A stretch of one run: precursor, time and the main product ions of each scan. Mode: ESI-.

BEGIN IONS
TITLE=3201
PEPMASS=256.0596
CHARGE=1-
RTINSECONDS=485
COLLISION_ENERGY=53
91.9732 100
91.9781 60
127.9950 47
150.0119 36
202.1375 41
205.2341 44
239.8298 44
END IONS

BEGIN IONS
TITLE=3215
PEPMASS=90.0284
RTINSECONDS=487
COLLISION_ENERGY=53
62.1120 3
67.6036 3
81.2250 3
90.0284 100
END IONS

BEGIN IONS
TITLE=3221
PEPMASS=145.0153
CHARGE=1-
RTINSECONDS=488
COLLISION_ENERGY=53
57.0514 54
91.9739 68
93.0876 59
101.0255 100
112.8441 69
END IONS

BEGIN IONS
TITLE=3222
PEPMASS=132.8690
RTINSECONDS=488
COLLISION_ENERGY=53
71.0140 59
72.9934 16
83.9302 8
115.0051 71
132.8694 100
END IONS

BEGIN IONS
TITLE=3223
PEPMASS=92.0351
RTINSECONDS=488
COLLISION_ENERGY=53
54.3645 8
64.9685 10
85.2319 10
92.0352 100
END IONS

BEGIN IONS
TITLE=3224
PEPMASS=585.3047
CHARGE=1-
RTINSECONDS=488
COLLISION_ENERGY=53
78.9594 100
91.9762 22
152.9974 17
269.2485 22
413.4871 8
457.2416 7
585.3048 36
END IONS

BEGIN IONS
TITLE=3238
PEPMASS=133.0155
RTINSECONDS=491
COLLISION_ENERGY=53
71.0140 78
72.9931 16
91.9758 35
115.0050 100
133.0157 63
END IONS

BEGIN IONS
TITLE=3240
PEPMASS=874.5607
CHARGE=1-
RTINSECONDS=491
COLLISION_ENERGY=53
76.0060 4
78.9594 100
158.9614 4
168.0446 7
417.3056 5
543.2207 5
592.6371 5
814.5411 66
874.5627 100
END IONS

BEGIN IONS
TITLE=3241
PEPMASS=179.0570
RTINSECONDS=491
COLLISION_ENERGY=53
57.3108 91
69.1236 91
92.1686 81
95.1266 88
114.1856 87
116.0656 100
157.5961 93
161.3107 90
END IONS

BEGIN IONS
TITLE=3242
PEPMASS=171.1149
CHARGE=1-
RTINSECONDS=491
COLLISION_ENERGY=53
91.9769 28
136.8875 23
147.1867 24
153.1046 100
END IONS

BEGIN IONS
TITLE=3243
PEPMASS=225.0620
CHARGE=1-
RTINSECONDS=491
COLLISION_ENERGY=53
50.9920 17
55.6679 18
57.6454 18
60.7778 20
69.4898 20
76.9517 22
81.6175 24
91.9744 100
97.6365 19
101.3247 21
163.4777 20
176.3558 21
END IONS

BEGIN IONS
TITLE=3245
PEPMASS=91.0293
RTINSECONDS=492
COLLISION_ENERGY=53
91.0294 100
END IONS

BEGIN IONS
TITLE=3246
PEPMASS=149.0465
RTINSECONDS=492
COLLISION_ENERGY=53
53.6765 45
65.7332 41
67.9818 50
76.8639 42
89.0249 100
104.6194 49
113.2682 49
149.0472 64
END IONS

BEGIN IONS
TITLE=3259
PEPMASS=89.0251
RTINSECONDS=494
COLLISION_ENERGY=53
71.0139 3
87.0094 1
89.0251 100
END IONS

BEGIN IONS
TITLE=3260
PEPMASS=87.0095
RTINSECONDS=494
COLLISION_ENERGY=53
51.1206 19
65.8535 22
76.3514 22
76.6994 22
87.0095 100
END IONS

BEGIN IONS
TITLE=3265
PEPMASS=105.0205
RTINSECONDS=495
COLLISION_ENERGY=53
59.0136 12
72.9932 41
75.0091 14
91.9773 20
105.0206 100
END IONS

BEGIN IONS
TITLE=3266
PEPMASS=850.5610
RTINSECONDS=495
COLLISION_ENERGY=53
59.0136 9
78.9594 100
255.2334 23
279.2328 11
445.9888 5
447.3926 5
622.9142 6
790.5376 53
850.5637 74
END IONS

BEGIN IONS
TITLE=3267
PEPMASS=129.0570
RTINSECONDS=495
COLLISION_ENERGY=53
74.0223 31
84.9438 36
91.9713 58
91.9774 100
126.9192 29
END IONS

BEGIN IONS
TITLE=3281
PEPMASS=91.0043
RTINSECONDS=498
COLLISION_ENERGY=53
82.5560 86
87.4531 100
END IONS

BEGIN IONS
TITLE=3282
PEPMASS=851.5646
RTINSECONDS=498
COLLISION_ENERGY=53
78.9593 100
91.9720 65
91.9781 53
143.8958 23
791.5417 55
851.5639 99
END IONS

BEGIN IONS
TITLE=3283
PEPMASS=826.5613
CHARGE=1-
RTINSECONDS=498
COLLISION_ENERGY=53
78.9594 100
80.9637 4
91.9759 7
92.0683 4
168.0445 5
254.9630 4
255.2333 13
279.2337 34
281.2482 20
305.2483 8
655.4510 5
753.8667 4
768.5524 37
END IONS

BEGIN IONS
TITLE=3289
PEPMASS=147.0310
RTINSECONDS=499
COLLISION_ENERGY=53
85.0298 64
87.0095 89
91.9713 62
91.9770 100
136.0502 33
END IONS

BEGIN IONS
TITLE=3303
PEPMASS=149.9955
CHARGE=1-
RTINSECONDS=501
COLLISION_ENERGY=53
57.8243 75
67.3702 84
74.4714 80
101.2116 75
106.0059 100
108.5223 80
END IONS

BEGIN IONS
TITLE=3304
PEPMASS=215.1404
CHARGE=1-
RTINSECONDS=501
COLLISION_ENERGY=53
64.8818 22
72.8844 21
91.9765 100
101.9059 27
215.1407 50
END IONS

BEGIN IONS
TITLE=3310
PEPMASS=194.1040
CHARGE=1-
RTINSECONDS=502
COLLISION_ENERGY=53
53.3098 19
69.9076 18
73.6379 17
91.9753 100
173.4986 19
END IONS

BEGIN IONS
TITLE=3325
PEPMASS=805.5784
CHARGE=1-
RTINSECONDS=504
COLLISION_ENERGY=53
78.9593 85
91.9757 25
103.9759 6
233.1864 6
255.2334 23
256.2351 12
258.2430 7
281.2489 39
282.2532 27
644.0499 6
745.5587 42
761.4084 9
805.5799 100
END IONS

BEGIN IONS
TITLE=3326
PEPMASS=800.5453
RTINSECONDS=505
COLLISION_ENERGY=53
78.9596 86
191.8125 45
262.7660 48
279.2333 59
351.0524 38
521.7388 43
597.1934 47
800.5406 100
END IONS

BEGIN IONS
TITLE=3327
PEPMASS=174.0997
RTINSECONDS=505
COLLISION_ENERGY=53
62.8852 5
71.9899 5
75.0131 52
102.9180 5
120.9986 6
156.0767 100
160.9464 6
174.1000 62
END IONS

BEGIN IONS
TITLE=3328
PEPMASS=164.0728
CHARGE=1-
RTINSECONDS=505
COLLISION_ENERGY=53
65.0893 8
72.0094 45
73.0128 8
111.0945 7
148.0499 100
END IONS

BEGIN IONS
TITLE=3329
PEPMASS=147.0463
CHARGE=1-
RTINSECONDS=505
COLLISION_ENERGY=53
58.8380 39
85.0303 58
87.0093 100
97.8145 42
109.5145 41
END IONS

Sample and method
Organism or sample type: Rattus norvegicus
MS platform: Thermo Q Exactive Orbitrap
Treatment: vehicle (saline)
Health: control (group housed)
Material: serum
Time: 3 weeks treatment
This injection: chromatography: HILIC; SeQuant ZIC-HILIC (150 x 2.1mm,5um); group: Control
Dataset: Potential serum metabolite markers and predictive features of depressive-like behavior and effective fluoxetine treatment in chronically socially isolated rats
